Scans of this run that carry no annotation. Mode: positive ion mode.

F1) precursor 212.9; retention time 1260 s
212.9 | 100
170.0 | 41
169.0 | 33
197.9 | 20
155.1 | 19
171.0 | 11
144.1 | 8
144.2 | 7
170.3 | 7
153.1 | 6
142.2 | 6
102.4 | 5
65.7 | 4
118.3 | 4
115.3 | 4
128.2 | 3
170.2 | 3

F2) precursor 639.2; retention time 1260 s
226.7 | 100
91.5 | 59
157.0 | 12
159.0 | 11
637.4 | 11
363.1 | 8
224.7 | 6
165.1 | 5
146.0 | 5
292.7 | 5
202.0 | 4
431.7 | 4
639.5 | 4
495.0 | 4
95.5 | 4
228.8 | 4
349.0 | 4
638.9 | 4

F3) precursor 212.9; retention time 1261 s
212.9 | 100
169.0 | 85
170.0 | 38
197.9 | 36
144.2 | 16
144.1 | 8
169.0 | 7
118.3 | 6
155.1 | 5
158.0 | 5
153.1 | 5
168.0 | 5
171.7 | 4
198.9 | 4
170.1 | 4

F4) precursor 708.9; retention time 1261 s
226.7 | 100
91.5 | 55
363.1 | 11
159.0 | 11
292.7 | 9
294.8 | 8
156.9 | 7
431.7 | 7
706.6 | 7
687.3 | 5
83.5 | 5
708.7 | 4
241.7 | 4
172.8 | 4
176.0 | 4
708.6 | 4
174.8 | 4
224.7 | 4

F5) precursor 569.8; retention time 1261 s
91.5 | 100
226.7 | 94
158.9 | 24
569.4 | 11
363.1 | 6
185.0 | 6
227.7 | 6
294.8 | 6
97.4 | 5
156.1 | 5
165.1 | 5
294.7 | 5
174.0 | 5
362.5 | 5
130.2 | 5
226.8 | 4
160.0 | 4
163.0 | 4

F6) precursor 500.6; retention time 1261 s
226.7 | 100
91.5 | 64
158.9 | 63
499.0 | 13
71.7 | 6
362.2 | 6
157.0 | 6
224.7 | 5
297.0 | 5
125.2 | 5
224.7 | 4
227.7 | 4
292.7 | 4
473.6 | 4
121.2 | 3
500.2 | 3
283.0 | 3
366.4 | 3

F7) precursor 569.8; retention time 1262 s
226.7 | 100
91.5 | 42
159.0 | 11
569.4 | 8
294.8 | 7
363.1 | 6
164.9 | 5
546.5 | 4
225.7 | 3
568.2 | 3
494.9 | 3
398.7 | 3
197.9 | 3
228.7 | 3
509.0 | 3
232.9 | 2
317.9 | 2
432.7 | 2

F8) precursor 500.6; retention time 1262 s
91.5 | 100
226.7 | 79
158.9 | 60
157.0 | 17
499.0 | 8
292.7 | 6
87.6 | 5
92.4 | 4
341.3 | 4
88.6 | 4
499.1 | 4
442.2 | 4
484.9 | 4
202.0 | 3
208.9 | 3
183.0 | 3
396.7 | 3
227.7 | 3

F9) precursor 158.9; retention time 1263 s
91.5 | 100
65.7 | 22
117.3 | 12
159.1 | 12
115.3 | 11
144.2 | 9
95.5 | 9
127.2 | 7
115.4 | 5

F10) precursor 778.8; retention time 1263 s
226.7 | 100
194.8 | 64
91.5 | 53
294.8 | 15
431.7 | 14
579.6 | 13
580.6 | 11
157.0 | 11
96.5 | 11
110.4 | 11
363.1 | 10
158.9 | 10
85.6 | 10
55.8 | 9
581.6 | 9
711.6 | 9
178.9 | 8
778.7 | 8

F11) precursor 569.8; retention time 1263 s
226.7 | 100
91.5 | 54
158.9 | 18
294.8 | 16
569.4 | 12
206.9 | 6
292.7 | 6
546.5 | 5
197.9 | 5
231.0 | 5
228.7 | 4
203.0 | 4
297.8 | 4
145.0 | 4
149.1 | 4
363.1 | 4
190.0 | 3
551.9 | 3

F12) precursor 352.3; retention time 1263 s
81.6 | 100
193.9 | 77
91.5 | 54
165.1 | 48
81.5 | 36
94.5 | 34
108.4 | 27
150.1 | 17
191.9 | 15
61.8 | 14
194.9 | 13
99.5 | 12
181.0 | 11
157.0 | 10
97.5 | 10
107.4 | 7
177.0 | 7
222.8 | 7

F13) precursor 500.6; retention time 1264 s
159.0 | 100
226.7 | 98
91.5 | 96
224.7 | 9
88.6 | 7
119.2 | 7
278.0 | 7
159.9 | 6
218.7 | 6
83.5 | 6
133.2 | 6
157.0 | 6
89.6 | 5
483.9 | 5
499.0 | 5
113.3 | 4
214.7 | 4
499.0 | 4

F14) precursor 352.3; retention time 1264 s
81.6 | 100
193.9 | 48
91.5 | 24
165.1 | 23
81.5 | 21
94.5 | 16
157.0 | 12
150.1 | 11
179.0 | 11
108.4 | 10
226.7 | 8
208.9 | 8
97.5 | 7
159.0 | 6
113.4 | 6
149.0 | 6
71.7 | 6
123.3 | 6

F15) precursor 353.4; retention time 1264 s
353.4 | 100
81.6 | 49
91.5 | 18
193.9 | 18
61.8 | 17
81.5 | 13
94.5 | 12
150.1 | 10
99.5 | 10
121.3 | 9
165.1 | 8
101.4 | 7
127.3 | 7
83.5 | 5
108.4 | 5
122.3 | 4
121.3 | 4
162.9 | 4

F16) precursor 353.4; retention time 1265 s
353.4 | 100
81.6 | 42
193.9 | 18
165.1 | 16
61.8 | 14
81.5 | 12
94.5 | 12
91.5 | 11
216.7 | 5
113.4 | 5
194.9 | 5
150.1 | 5
108.4 | 5
122.3 | 4
83.5 | 3
101.4 | 3
101.4 | 3
123.3 | 3

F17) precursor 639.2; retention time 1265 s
226.7 | 100
91.5 | 69
159.0 | 36
363.1 | 16
638.9 | 14
431.7 | 8
294.8 | 7
610.6 | 7
108.3 | 5
217.9 | 5
639.5 | 5
81.5 | 4
184.8 | 4
265.7 | 4
133.2 | 4
203.8 | 4
292.7 | 4
347.2 | 4

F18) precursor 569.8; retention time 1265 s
226.7 | 100
91.5 | 56
158.9 | 22
224.7 | 16
569.4 | 9
133.2 | 6
292.7 | 6
101.5 | 5
568.2 | 5
235.9 | 4
225.7 | 4
112.4 | 4
105.4 | 3
157.0 | 3
159.1 | 3
561.6 | 3
189.9 | 3
162.1 | 3

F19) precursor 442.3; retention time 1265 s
442.3 | 100
226.7 | 9
255.9 | 7
91.5 | 7
442.2 | 7
169.1 | 6
202.0 | 6
101.5 | 6
145.2 | 4
172.8 | 4
121.3 | 4
423.1 | 4
314.2 | 4
81.5 | 4
173.0 | 3
198.0 | 3
438.3 | 3
381.6 | 3

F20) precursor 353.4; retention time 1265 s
353.4 | 100
81.6 | 24
193.9 | 15
91.5 | 10
165.1 | 6
61.8 | 6
94.5 | 5
81.5 | 3
159.0 | 3
150.1 | 3
209.9 | 3
99.5 | 3
108.4 | 3
194.9 | 3
113.4 | 2
122.3 | 2
297.1 | 2
313.2 | 2

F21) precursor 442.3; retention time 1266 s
442.3 | 100
89.6 | 5
176.0 | 5
81.5 | 5
442.2 | 4
146.2 | 4
143.0 | 4
127.2 | 4
426.1 | 4
242.7 | 3
442.4 | 3
298.1 | 3
442.1 | 2
442.2 | 2
185.0 | 2

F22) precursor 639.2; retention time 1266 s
226.7 | 100
91.5 | 57
158.9 | 34
224.7 | 14
638.9 | 13
227.7 | 12
637.4 | 7
294.8 | 7
67.7 | 6
164.0 | 6
157.0 | 6
180.9 | 6
164.9 | 5
174.8 | 5
92.5 | 5
94.5 | 5
162.9 | 5
292.7 | 5

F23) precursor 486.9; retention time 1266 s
486.9 | 100
106.4 | 8
487.0 | 6
226.7 | 6
101.5 | 5
212.8 | 5
328.3 | 5
91.5 | 4
258.9 | 4
303.0 | 4
157.0 | 4
295.0 | 4
164.1 | 4
134.2 | 3
486.9 | 3
292.7 | 3
453.4 | 3
383.5 | 3

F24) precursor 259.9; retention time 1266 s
259.9 | 100
146.1 | 48
147.1 | 24
187.9 | 15
175.0 | 14
176.0 | 11
93.5 | 8
133.2 | 7
148.2 | 7
92.5 | 7
130.2 | 7
132.2 | 6
174.0 | 5
91.5 | 5
102.4 | 5
104.4 | 4
132.2 | 4
142.2 | 3

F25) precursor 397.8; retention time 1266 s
397.8 | 100
81.6 | 11
198.9 | 10
94.5 | 10
81.6 | 9
175.0 | 8
108.4 | 7
120.3 | 6
334.1 | 6
184.9 | 6
143.1 | 5
208.9 | 5
135.1 | 4
181.0 | 4
214.1 | 4
357.1 | 3
101.5 | 3
220.9 | 3

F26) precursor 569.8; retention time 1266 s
226.7 | 100
91.5 | 59
159.0 | 38
292.7 | 8
156.9 | 7
133.2 | 6
569.4 | 6
209.9 | 5
546.8 | 5
107.4 | 5
306.8 | 5
174.0 | 4
227.7 | 4
135.1 | 4
295.8 | 4
383.2 | 4
161.0 | 3
70.7 | 3

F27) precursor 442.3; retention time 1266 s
442.3 | 100
103.4 | 8
383.6 | 6
73.7 | 5
133.2 | 5
280.9 | 5
214.9 | 4
170.9 | 4
206.9 | 4
272.0 | 3
187.9 | 3
200.9 | 2
232.0 | 2
303.9 | 2
381.5 | 2
441.9 | 2
113.2 | 2

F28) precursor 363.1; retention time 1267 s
91.5 | 100
158.9 | 43
226.7 | 12
81.5 | 2
361.4 | 2
161.1 | 2
65.7 | 2
115.2 | 2

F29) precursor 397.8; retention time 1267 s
397.8 | 100
81.6 | 9
232.8 | 7
184.0 | 7
101.5 | 6
154.1 | 6
123.8 | 6
192.9 | 5
355.4 | 5
260.8 | 4
262.8 | 4
281.9 | 3
193.9 | 3
229.9 | 3
135.1 | 3
164.1 | 3

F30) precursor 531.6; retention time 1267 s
531.6 | 100
159.0 | 10
527.7 | 8
531.7 | 8
157.0 | 7
133.2 | 6
331.0 | 6
178.0 | 6
200.8 | 6
226.7 | 6
237.9 | 5
531.9 | 5
197.8 | 5
258.9 | 5
176.0 | 5
303.1 | 5
438.1 | 5
133.2 | 4

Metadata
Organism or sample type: Pseudomonas aeruginosa
Acquired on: timsTOF Pro
Preparation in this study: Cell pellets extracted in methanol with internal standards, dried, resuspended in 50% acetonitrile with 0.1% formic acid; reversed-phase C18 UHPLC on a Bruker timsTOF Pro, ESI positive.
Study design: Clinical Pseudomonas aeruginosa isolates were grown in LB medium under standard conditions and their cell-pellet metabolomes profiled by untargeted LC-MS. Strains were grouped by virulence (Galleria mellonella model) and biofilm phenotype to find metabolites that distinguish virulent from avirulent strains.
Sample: time: grown to OD600 about 2; extract: methanol; strain: isolate MHH16050; material: bacterial cell pellet; method: reversed-phase C18 LC-MS, ESI positive, timsTOF Pro; medium: LB medium
Project: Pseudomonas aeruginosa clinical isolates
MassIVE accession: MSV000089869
